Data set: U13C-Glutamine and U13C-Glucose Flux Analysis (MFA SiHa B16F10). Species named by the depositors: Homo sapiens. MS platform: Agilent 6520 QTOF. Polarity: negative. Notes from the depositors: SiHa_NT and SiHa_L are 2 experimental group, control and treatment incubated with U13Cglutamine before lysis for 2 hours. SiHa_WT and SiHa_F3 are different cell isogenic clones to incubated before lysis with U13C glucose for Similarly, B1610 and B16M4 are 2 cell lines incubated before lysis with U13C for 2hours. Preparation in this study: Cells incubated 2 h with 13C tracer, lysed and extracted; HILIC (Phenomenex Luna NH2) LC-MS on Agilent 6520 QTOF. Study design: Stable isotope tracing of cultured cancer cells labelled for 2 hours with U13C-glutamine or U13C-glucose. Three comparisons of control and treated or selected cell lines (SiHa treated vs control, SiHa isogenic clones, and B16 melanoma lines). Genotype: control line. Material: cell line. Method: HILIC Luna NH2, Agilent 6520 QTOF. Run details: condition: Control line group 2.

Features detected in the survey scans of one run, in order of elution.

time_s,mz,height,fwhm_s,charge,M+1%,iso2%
900,289.114,1.0e3,15,-,-,-
901,247.046,2.4e3,95,-,-,-
901,271.101,1.3e3,19,-,-,-
901,176.930,1.1e3,27,-,-,-
902,487.278,9.3e2,39,-,-,-
903,325.023,1.5e3,22,-,-,-
903,285.095,1.3e3,29,-,-,-
903,146.036,9.4e2,8,-,-,-
904,999.921,1.4e3,130,-,-,-
904,292.123,9.0e2,17,-,-,-
905,475.301,1.2e3,86,-,-,-
907,294.893,9.2e2,14,-,-,-
907,220.065,9.0e2,23,-,-,-
908,447.275,1.6e3,131,-,-,-
908,443.133,1.0e3,33,-,-,-
909,345.093,1.1e3,20,-,-,-
909,211.078,1.0e3,27,-,-,-
910,459.304,1.1e3,10,-,-,-
911,196.994,1.2e3,41,-,-,-
911,289.067,1.1e3,5,-,-,-
911,345.086,1.1e3,17,-,-,-
911,132.936,8.5e2,51,-,-,-
913,291.101,9.7e2,9,-,-,-
914,146.033,1.1e3,29,-,-,-
915,239.016,2.1e3,17,-,-,-
915,442.115,1.8e3,18,-,-,-
915,443.123,8.8e2,10,-,-,-
915,61.989,8.5e2,22,-,-,-
916,473.287,1.3e3,37,-,-,-
916,432.263,1.2e3,103,-,-,-
916,329.069,1.2e3,10,-,-,-
916,137.937,9.0e2,30,-,-,-
917,350.039,1.4e3,9,-,-,-
917,304.063,1.2e3,67,-,-,-
917,435.276,9.1e2,49,-,-,-
917,457.285,8.5e2,7,-,-,-
918,152.931,1.2e3,74,-,-,-
919,272.090,2.3e3,19,-,-,-
919,233.045,2.0e3,10,-,-,-
919,331.073,1.6e3,20,-,-,-
919,182.058,1.5e3,8,-,-,-
919,276.102,1.2e3,15,-,-,-
919,285.047,1.1e3,64,-,-,-
919,333.087,9.4e2,13,-,-,-
919,334.143,8.5e2,27,-,-,-
920,177.038,1.6e3,29,-,-,-
920,274.082,1.1e3,15,-,-,-
920,143.047,1.1e3,20,-,-,-
921,332.073,1.5e3,19,-,-,-
921,352.045,1.1e3,11,-,-,-
922,275.105,1.6e3,35,-,-,-
922,705.993,1.3e3,36,-,-,-
924,325.024,1.5e3,31,-,-,-
924,173.078,1.0e3,23,-,-,-
924,404.231,9.1e2,37,-,-,-
925,449.290,1.5e3,32,-,-,-
925,432.258,1.3e3,14,-,-,-
925,193.056,1.1e3,55,-,-,-
925,352.048,1.1e3,7,-,-,-
925,344.033,9.5e2,11,-,-,-
926,195.036,9.8e2,19,-,-,-
926,361.186,9.4e2,12,-,-,-
927,202.053,9.8e2,19,-,-,-
927,390.252,9.7e2,23,-,-,-
927,204.915,9.1e2,7,-,-,-
928,433.294,2.2e3,98,-,-,-
928,356.049,1.4e3,10,-,-,-
928,294.891,1.2e3,28,-,-,-
928,434.289,1.2e3,16,-,-,-
928,475.302,1.1e3,32,1,41,-
928,352.859,8.8e2,11,-,-,-
929,234.923,2.1e3,47,-,-,-
929,283.264,1.1e3,28,-,-,-
929,182.061,1.0e3,12,-,-,-
929,376.033,8.8e2,13,-,-,-
930,208.935,2.3e3,42,-,-,-
930,204.912,1.1e3,23,-,-,-
930,391.005,8.7e2,8,-,-,-
931,271.098,1.3e3,30,-,-,-
931,350.041,1.3e3,12,-,-,-
932,432.264,1.3e3,20,-,-,-
932,176.931,1.3e3,23,-,-,-
933,267.092,2.1e3,14,-,-,-
933,233.047,1.8e3,44,-,-,-
933,214.914,1.5e3,12,-,-,-
933,461.285,1.1e3,13,-,-,-
933,297.042,9.6e2,12,-,-,-
934,288.911,1.3e3,25,-,-,-
934,235.183,9.0e2,11,-,-,-
935,325.021,1.7e3,9,-,-,-
935,285.100,1.5e3,35,-,-,-
935,473.288,1.2e3,22,-,-,-
935,146.029,9.9e2,8,-,-,-
937,150.934,1.7e3,110,-,-,-
937,325.166,1.5e3,15,-,-,-
937,390.244,8.5e2,9,-,-,-
938,364.891,1.0e3,46,-,-,-
938,318.148,9.7e2,16,-,-,-
938,261.126,9.1e2,6,-,-,-
938,406.244,8.7e2,25,-,-,-
939,233.925,2.6e3,52,-,-,-
939,351.098,1.9e3,12,-,-,-
939,274.881,9.5e2,12,-,-,-
940,247.047,2.2e3,21,-,-,-
940,253.023,1.7e3,31,-,-,-
940,273.122,1.5e3,5,-,-,-
940,345.086,1.2e3,21,-,-,-
940,356.069,1.1e3,4,-,-,-
940,304.171,1.1e3,32,-,-,-
940,211.081,9.7e2,18,-,-,-
941,239.059,1.9e3,7,-,-,-
941,507.059,1.8e3,18,1,40,-
941,330.077,1.2e3,8,-,-,-
942,155.947,2.7e3,77,-,-,-
942,235.180,1.2e3,9,-,-,-
942,334.097,1.1e3,8,-,-,-
942,293.892,1.1e3,46,-,-,-
943,234.080,8.7e2,7,-,-,-
944,156.952,2.8e3,12,-,-,-
945,294.894,1.3e3,16,-,-,-
945,157.128,1.1e3,12,-,-,-
945,489.286,9.8e2,26,1,47,-
946,310.907,2.5e3,11,1,24,-
946,273.128,1.5e3,8,-,-,-
946,311.099,1.4e3,7,-,-,-
946,294.899,1.0e3,14,-,-,-
947,370.870,1.1e3,51,-,-,-
947,208.078,1.0e3,7,-,-,-
947,152.938,9.6e2,7,-,-,-
947,146.035,9.3e2,10,-,-,-
948,188.945,2.3e3,11,-,-,-
948,208.940,2.0e3,9,-,-,-
948,293.899,1.2e3,11,-,-,-
948,146.039,1.1e3,8,-,-,-
948,193.072,9.8e2,4,-,-,-
948,157.083,9.5e2,8,-,-,-
948,235.187,9.3e2,12,-,-,-
948,217.108,9.2e2,9,-,-,-
949,156.955,2.6e3,8,-,-,-
949,176.989,2.1e3,4,-,-,-
949,190.068,1.9e3,12,-,-,-
949,247.056,1.6e3,20,-,-,-
949,189.065,1.4e3,8,-,-,-
950,138.947,1.6e3,7,-,-,-
950,176.935,1.4e3,12,-,-,-
950,405.167,1.4e3,10,-,-,-
950,204.920,1.1e3,5,-,-,-
950,475.310,1.1e3,4,-,-,-
950,272.891,1.1e3,7,-,-,-
950,357.092,8.6e2,4,-,-,-
951,155.953,2.8e3,12,-,-,-
951,152.935,1.2e3,13,-,-,-
952,189.061,1.8e3,10,-,-,-
952,180.067,1.8e3,8,-,-,-
952,336.906,1.7e3,7,-,-,-
952,134.978,1.6e3,12,-,-,-
952,150.940,1.5e3,8,-,-,-
952,285.106,1.3e3,6,-,-,-
952,255.239,1.1e3,8,-,-,-
952,318.155,1.0e3,11,-,-,-
953,286.917,2.7e3,12,-,-,-
953,163.057,2.4e3,14,-,-,-
953,210.034,2.1e3,7,-,-,-
953,131.059,1.4e3,9,-,-,-
953,187.101,1.3e3,4,-,-,-
953,210.931,1.3e3,17,-,-,-
953,191.066,9.7e2,19,-,-,-
953,261.134,9.3e2,12,-,-,-
954,176.986,1.8e3,4,-,-,-
954,232.017,1.7e3,7,-,-,-
954,165.063,1.3e3,7,-,-,-
954,473.294,1.1e3,13,-,-,-
954,145.102,9.2e2,8,-,-,-
954,277.124,8.7e2,14,-,-,-
954,254.910,8.4e2,13,-,-,-
955,489.290,8.7e2,13,-,-,-
957,165.059,1.7e3,7,-,-,-
957,187.098,1.7e3,6,-,-,-
957,328.056,1.4e3,22,-,-,-
957,1001.915,1.3e3,26,-,-,-
957,193.054,1.2e3,9,-,-,-
958,210.029,2.9e3,10,-,-,-
958,141.016,2.6e3,126,-,-,-
958,285.099,1.4e3,22,-,-,-
958,232.063,1.4e3,26,-,-,-
958,96.972,1.1e3,8,-,-,-
958,116.011,9.1e2,7,-,-,-
958,361.191,9.1e2,44,-,-,-
959,122.968,2.8e3,69,-,-,-
959,234.923,1.9e3,24,-,-,-
960,71.016,1.5e3,20,-,-,-
960,318.149,1.1e3,88,-,-,-
961,668.102,1.4e3,19,-,-,-
961,275.108,1.3e3,17,-,-,-
961,459.308,1.1e3,47,-,-,-
962,132.940,9.7e2,8,-,-,-
962,304.168,9.2e2,16,-,-,-
963,156.949,2.6e3,24,-,-,-
963,147.030,1.9e3,16,-,-,-
963,545.072,1.0e3,22,-,-,-
963,673.117,1.0e3,16,-,-,-
964,116.009,1.5e3,15,-,-,-
964,150.937,1.1e3,6,-,-,-
964,390.250,9.9e2,20,-,-,-
965,615.105,1.4e3,6,-,-,-
965,404.235,1.0e3,38,-,-,-
965,636.082,1.0e3,17,-,-,-
966,628.055,1.5e3,20,-,-,-
967,253.024,1.2e3,28,-,-,-
968,620.119,2.3e3,21,1,45,29
968,176.982,2.1e3,30,-,-,-
968,188.942,1.7e3,12,-,-,-
968,607.077,1.7e3,21,-,-,-
968,616.105,1.5e3,23,-,-,-
968,634.075,1.3e3,21,-,-,-
968,610.085,1.3e3,22,-,-,-
968,641.102,8.7e2,18,-,-,-
968,304.172,8.4e2,9,-,-,-
969,115.050,1.9e3,26,-,-,-
969,134.973,1.8e3,28,-,-,-
969,633.073,1.5e3,20,-,-,-
969,210.924,1.4e3,16,-,-,-
969,254.960,1.2e3,17,-,-,-
969,463.279,1.0e3,67,-,-,-
969,173.079,9.8e2,15,-,-,-
969,302.535,9.0e2,16,-,-,-
969,73.026,8.7e2,19,-,-,-
969,489.283,8.6e2,9,-,-,-
970,608.081,1.2e3,23,-,-,-
970,247.052,1.2e3,9,-,-,-
970,288.911,1.2e3,17,-,-,-
970,253.019,9.6e2,7,-,-,-
970,186.976,9.1e2,16,-,-,-
971,599.067,1.2e3,22,-,-,-
972,635.083,1.1e3,20,-,-,-
972,130.086,8.5e2,12,-,-,-
974,147.028,1.5e3,4,-,-,-
974,255.233,1.4e3,135,-,-,-
974,188.940,1.4e3,13,-,-,-
974,294.894,1.2e3,20,-,-,-
974,193.052,1.2e3,7,-,-,-
974,615.093,1.2e3,18,-,-,-
974,305.544,9.5e2,21,-,-,-
975,150.935,1.5e3,42,-,-,-
975,305.047,1.4e3,30,-,-,-
975,449.069,1.3e3,21,-,-,-
975,112.041,9.9e2,25,-,-,-
975,171.066,9.8e2,17,-,-,-
976,429.092,2.9e3,18,-,-,-
976,308.083,2.8e3,51,-,-,-
976,233.924,2.1e3,26,-,-,-
976,598.066,1.9e3,18,-,-,-
976,307.090,1.8e3,11,-,-,-
976,310.088,1.3e3,36,-,-,-
976,285.041,1.3e3,6,-,-,-
976,238.996,1.3e3,13,-,-,-
976,145.015,1.0e3,34,-,-,-
977,430.096,1.9e3,19,-,-,-
977,309.085,1.6e3,18,-,-,-
977,593.049,1.5e3,17,1,38,-
977,171.069,1.5e3,10,-,-,-
977,570.065,1.3e3,20,-,-,-
977,247.046,1.1e3,14,-,-,-
977,272.090,9.2e2,17,-,-,-
978,575.082,2.3e3,21,-,-,-
978,574.081,1.4e3,22,-,-,-
979,239.997,1.3e3,9,-,-,-
979,146.035,1.0e3,18,-,-,-
980,236.988,2.4e3,11,-,-,-
980,983.000,1.2e3,42,-,-,-
980,316.972,1.0e3,9,-,-,-
980,195.033,9.8e2,12,-,-,-
980,581.369,9.5e2,14,-,-,-
980,94.982,9.4e2,24,-,-,-
981,255.114,2.3e3,13,1,23,-
981,236.911,1.9e3,16,-,-,-
981,447.060,1.8e3,19,-,-,-
981,600.070,1.1e3,23,-,-,-
981,314.963,9.6e2,12,-,-,-
982,193.051,1.0e3,11,-,-,-
982,338.896,1.0e3,26,-,-,-
983,275.105,1.2e3,21,-,-,-
983,192.068,1.1e3,7,-,-,-
983,330.990,9.5e2,13,-,-,-
984,216.914,1.9e3,13,-,-,-
984,211.078,1.1e3,57,-,-,-
984,312.987,9.2e2,17,-,-,-
984,312.895,8.5e2,8,-,-,-
985,426.881,1.6e3,14,-,-,-
985,291.022,1.1e3,10,-,-,-
985,365.932,1.0e3,14,-,-,-
985,171.007,9.3e2,11,-,-,-
986,444.905,1.3e3,9,-,-,-
986,290.871,1.0e3,11,-,-,-
987,134.916,1.7e3,16,-,-,-
987,436.970,1.6e3,21,-,-,-
987,176.920,1.6e3,13,-,-,-
987,335.896,1.4e3,19,-,-,-
987,390.835,9.0e2,9,-,-,-
987,146.040,8.9e2,11,-,-,-
988,366.927,2.8e3,13,1,26,-
988,198.954,2.0e3,18,-,-,-
988,337.897,1.7e3,30,-,-,-
988,266.151,1.1e3,56,-,-,-
989,195.907,1.7e3,18,-,-,-
990,287.951,2.1e3,12,-,-,-
990,314.891,1.5e3,21,-,-,-
990,474.842,1.3e3,24,-,-,-
990,214.922,1.3e3,19,-,-,-
990,285.099,1.2e3,15,-,-,-
990,956.976,1.0e3,45,-,-,-
990,266.940,8.7e2,10,-,-,-
991,338.064,2.4e3,11,-,-,-
991,340.933,1.9e3,7,-,-,-
991,88.989,1.5e3,10,-,-,-
991,309.086,1.4e3,29,-,-,-
992,195.033,1.2e3,17,-,-,-
992,254.963,1.1e3,6,-,-,-
992,257.926,1.0e3,20,-,-,-
992,188.945,9.9e2,11,-,-,-
992,340.070,9.7e2,8,-,-,-
992,439.111,8.8e2,7,-,-,-
993,195.910,1.3e3,6,-,-,-
993,236.913,1.1e3,5,-,-,-
993,147.022,1.0e3,10,-,-,-
995,210.928,2.2e3,10,-,-,-
995,177.037,1.3e3,11,-,-,-
995,152.932,9.9e2,15,-,-,-
996,364.889,2.1e3,37,-,-,-
997,138.941,2.4e3,88,-,-,-
997,311.903,9.7e2,22,-,-,-
1001,463.275,1.1e3,14,-,-,-
1002,271.097,1.3e3,30,-,-,-
1002,285.048,9.6e2,12,-,-,-
1002,581.361,8.5e2,18,-,-,-
1003,214.915,2.1e3,32,-,-,-
1003,352.861,1.7e3,9,-,-,-
1003,188.938,1.4e3,13,-,-,-
1003,304.168,9.1e2,25,-,-,-
1003,287.912,9.1e2,18,-,-,-
1003,434.287,9.1e2,25,-,-,-
1004,233.046,2.1e3,45,-,-,-
1004,325.023,1.4e3,28,-,-,-
1004,162.892,8.8e2,5,-,-,-
1005,247.045,2.0e3,20,-,-,-
1005,601.322,1.6e3,28,1,42,-
1005,208.071,1.4e3,60,-,-,-
1005,405.160,1.3e3,20,-,-,-
1006,293.891,1.8e3,36,-,-,-
1006,447.275,1.7e3,109,-,-,-
1006,196.994,1.1e3,29,-,-,-
1007,240.871,2.5e3,17,-,-,-
1007,112.937,1.3e3,16,-,-,-
1007,234.871,1.3e3,14,-,-,-
1007,346.058,9.7e2,21,-,-,-
1008,288.911,2.2e3,20,-,-,-
1008,150.937,1.5e3,47,-,-,-
1008,270.886,1.5e3,17,-,-,-
1008,242.873,1.0e3,19,-,-,-
1008,289.061,8.9e2,6,-,-,-
1009,473.288,1.4e3,218,-,-,-
1009,193.057,1.1e3,23,-,-,-
1009,162.893,8.7e2,7,-,-,-
1010,176.895,2.5e3,16,-,-,-
1010,174.059,1.9e3,60,-,-,-
1010,238.871,1.9e3,11,-,-,-
1010,239.872,1.2e3,19,-,-,-
1010,235.181,1.0e3,93,-,-,-
1010,318.847,1.0e3,6,-,-,-
1011,98.953,2.3e3,85,-,-,-
1011,345.088,9.6e2,21,-,-,-
1012,188.940,1.2e3,38,-,-,-
1012,366.892,9.6e2,11,-,-,-
1013,157.123,1.5e3,103,-,-,-
1013,253.020,1.3e3,51,-,-,-
1013,899.375,1.1e3,17,1,43,-
1013,489.287,9.6e2,12,-,-,-
1014,416.269,1.8e3,186,-,-,-
1014,254.960,1.5e3,15,-,-,-
1014,618.166,1.3e3,24,-,-,-
1014,309.089,1.2e3,18,-,-,-
1014,307.576,1.1e3,6,-,-,-
1014,305.067,9.9e2,12,-,-,-
1014,405.156,9.7e2,25,-,-,-
1015,617.163,1.9e3,20,-,-,-
1015,186.974,1.0e3,39,-,-,-
1015,638.140,9.1e2,17,1,63,-
1015,619.165,8.4e2,14,-,-,-
1016,633.125,1.2e3,22,1,64,-
1016,285.043,1.2e3,12,-,-,-
1016,335.902,1.1e3,22,-,-,-
1016,155.062,9.2e2,15,-,-,-
1016,304.061,8.6e2,35,-,-,-
1016,261.127,8.5e2,23,-,-,-
1017,433.294,2.7e3,72,-,-,-
1017,308.081,2.6e3,38,-,-,-
1017,247.046,1.5e3,12,-,-,-
1017,159.895,9.8e2,10,-,-,-
1018,138.942,2.2e3,11,-,-,-
1018,177.040,1.4e3,26,-,-,-
